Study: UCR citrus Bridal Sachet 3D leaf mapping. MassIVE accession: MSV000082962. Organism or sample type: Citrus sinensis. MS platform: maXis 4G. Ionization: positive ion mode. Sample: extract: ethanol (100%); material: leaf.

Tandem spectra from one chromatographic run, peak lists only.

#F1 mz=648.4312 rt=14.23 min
dominant (above 50% of base peak) at m/z 581.368 648.440.
intermediate (10-50%) at m/z 133.088 233.191 260.213 277.212 582.382 645.373 646.363.
minor (below 10%) at m/z 108.087.

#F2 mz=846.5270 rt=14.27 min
dominant (above 50% of base peak) at m/z 846.526.
intermediate (10-50%) at m/z 311.294 312.299 842.583 842.673 843.669.
minor (below 10%) at m/z 713.447 773.422 843.588 844.675.

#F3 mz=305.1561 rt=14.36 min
dominant (above 50% of base peak) at m/z 305.157.
intermediate (10-50%) at m/z 303.145.
minor (below 10%) at m/z 80.937 163.906 198.886.

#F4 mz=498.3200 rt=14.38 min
dominant (above 50% of base peak) at m/z 495.319.
intermediate (10-50%) at m/z 496.321.
minor (below 10%) at m/z 133.085 166.088 226.953 430.763 487.328 489.301 489.811 494.325.

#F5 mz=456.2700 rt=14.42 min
dominant (above 50% of base peak) at m/z 456.271.
intermediate (10-50%) at m/z 389.216.
minor (below 10%) at m/z 113.135 166.089 216.922 232.089 277.212 389.713 454.214 454.290.

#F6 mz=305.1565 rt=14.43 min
dominant (above 50% of base peak) at m/z 305.157.
minor (below 10%) at m/z 91.052 212.238 302.798 302.978 303.143.

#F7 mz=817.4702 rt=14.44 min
dominant (above 50% of base peak) at m/z 817.477.
intermediate (10-50%) at m/z 226.952 757.481 815.462.
minor (below 10%) at m/z 121.073 283.254 523.014 555.812 669.430 758.473.

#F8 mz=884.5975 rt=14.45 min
dominant (above 50% of base peak) at m/z 884.594.
intermediate (10-50%) at m/z 133.085 233.188 277.212.
minor (below 10%) at m/z 89.062 163.115 311.305 713.455 757.472 867.566.

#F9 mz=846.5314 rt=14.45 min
dominant (above 50% of base peak) at m/z 846.530.
intermediate (10-50%) at m/z 713.448.
minor (below 10%) at m/z 215.091 331.172 375.204 419.227 479.256 714.437 774.438 842.577.

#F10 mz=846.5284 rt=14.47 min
dominant (above 50% of base peak) at m/z 846.528.
minor (below 10%) at m/z 199.095 243.118 595.328 713.444 714.442 825.543 842.579 843.551 843.586.

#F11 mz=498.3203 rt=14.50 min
dominant (above 50% of base peak) at m/z 495.323.
intermediate (10-50%) at m/z 89.060 226.951 496.324.
minor (below 10%) at m/z 90.976 165.092 233.195 277.214 489.811 494.331.

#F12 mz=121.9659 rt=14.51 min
dominant (above 50% of base peak) at m/z 121.968.
minor (below 10%) at m/z 122.069 122.094.

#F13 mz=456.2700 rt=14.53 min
dominant (above 50% of base peak) at m/z 456.271.
intermediate (10-50%) at m/z 407.201.
minor (below 10%) at m/z 89.061 113.133 144.076 188.103 277.215 445.777 453.289 453.791.

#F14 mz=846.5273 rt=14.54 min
dominant (above 50% of base peak) at m/z 846.526.
intermediate (10-50%) at m/z 842.588.
minor (below 10%) at m/z 199.089 226.950 277.068 713.451 713.491 714.475 773.429 843.575.

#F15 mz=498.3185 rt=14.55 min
dominant (above 50% of base peak) at m/z 495.320.
intermediate (10-50%) at m/z 89.061 158.965 226.952 487.332 496.324.
minor (below 10%) at m/z 221.136 277.211 430.767 494.322.

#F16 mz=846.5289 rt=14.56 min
dominant (above 50% of base peak) at m/z 846.527.
intermediate (10-50%) at m/z 842.580.
minor (below 10%) at m/z 287.146 331.173 435.219 507.283 523.276 713.446 714.436 843.579.

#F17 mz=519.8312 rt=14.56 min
dominant (above 50% of base peak) at m/z 89.060 133.086 452.772 503.296 511.818.
intermediate (10-50%) at m/z 177.113 233.186 455.270 508.845 516.783.

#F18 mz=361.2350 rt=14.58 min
dominant (above 50% of base peak) at m/z 361.238.
intermediate (10-50%) at m/z 90.978 158.964 226.952.
minor (below 10%) at m/z 291.919 293.091 294.937 359.154 359.241 359.310.

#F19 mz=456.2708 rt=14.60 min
dominant (above 50% of base peak) at m/z 456.269.
intermediate (10-50%) at m/z 210.115 389.215 445.280 445.787.
minor (below 10%) at m/z 188.102 204.104 261.128 451.232 453.803.

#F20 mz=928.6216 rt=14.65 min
dominant (above 50% of base peak) at m/z 928.625.
intermediate (10-50%) at m/z 226.951 233.190 242.925 911.594.
minor (below 10%) at m/z 224.941 277.212 306.900 549.738 879.724.

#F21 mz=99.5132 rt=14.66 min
dominant (above 50% of base peak) at m/z 97.010.
intermediate (10-50%) at m/z 88.005 89.002.
minor (below 10%) at m/z 98.008.

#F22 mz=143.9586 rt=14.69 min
dominant (above 50% of base peak) at m/z 121.965.
intermediate (10-50%) at m/z 84.960 91.935 115.983 116.969 117.971 122.965 131.965 132.969 133.974.

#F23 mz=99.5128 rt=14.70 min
dominant (above 50% of base peak) at m/z 97.011.
intermediate (10-50%) at m/z 88.005 98.006.
minor (below 10%) at m/z 87.004 89.002 92.946 96.008 97.124.

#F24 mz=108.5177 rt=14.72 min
dominant (above 50% of base peak) at m/z 87.005 96.010.
intermediate (10-50%) at m/z 98.012 99.947 100.941 105.015.
minor (below 10%) at m/z 78.002 97.014 102.971 106.008.

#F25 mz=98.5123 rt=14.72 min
dominant (above 50% of base peak) at m/z 87.005 96.010 97.010.
intermediate (10-50%) at m/z 88.005.
minor (below 10%) at m/z 86.006 91.950 92.951 96.063.

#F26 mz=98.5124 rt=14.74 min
dominant (above 50% of base peak) at m/z 87.005 96.011.
minor (below 10%) at m/z 78.000 86.893 87.032 88.004 90.946 95.014 97.011.

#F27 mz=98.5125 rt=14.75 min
dominant (above 50% of base peak) at m/z 87.005 96.010.
intermediate (10-50%) at m/z 97.010.
minor (below 10%) at m/z 77.999 86.006 88.004 88.024 90.947 93.967 94.013.

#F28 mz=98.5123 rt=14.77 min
dominant (above 50% of base peak) at m/z 87.005 96.010.
intermediate (10-50%) at m/z 97.011.
minor (below 10%) at m/z 86.006 90.949 95.011.

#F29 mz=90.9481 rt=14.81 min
dominant (above 50% of base peak) at m/z 79.018 88.024.
intermediate (10-50%) at m/z 87.006 88.006 90.947.

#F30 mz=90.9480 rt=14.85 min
dominant (above 50% of base peak) at m/z 79.019 87.003 88.003 88.025.

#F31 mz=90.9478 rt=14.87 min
dominant (above 50% of base peak) at m/z 87.004 88.024.
intermediate (10-50%) at m/z 79.017 79.057 85.025 87.124 87.972 88.005 90.949.

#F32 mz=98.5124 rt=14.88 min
dominant (above 50% of base peak) at m/z 87.005 96.010.
minor (below 10%) at m/z 86.006 90.951 95.014.

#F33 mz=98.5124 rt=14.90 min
dominant (above 50% of base peak) at m/z 87.005 96.010.
minor (below 10%) at m/z 77.995 86.008 90.947 95.011 97.009.

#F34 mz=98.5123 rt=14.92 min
dominant (above 50% of base peak) at m/z 87.004 96.010.
minor (below 10%) at m/z 90.947 97.011.

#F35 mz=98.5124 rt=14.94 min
dominant (above 50% of base peak) at m/z 87.005 96.009.
minor (below 10%) at m/z 78.000 90.946 97.010.

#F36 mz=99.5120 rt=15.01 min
dominant (above 50% of base peak) at m/z 87.007 96.011.
intermediate (10-50%) at m/z 95.011.
minor (below 10%) at m/z 86.015 90.953.
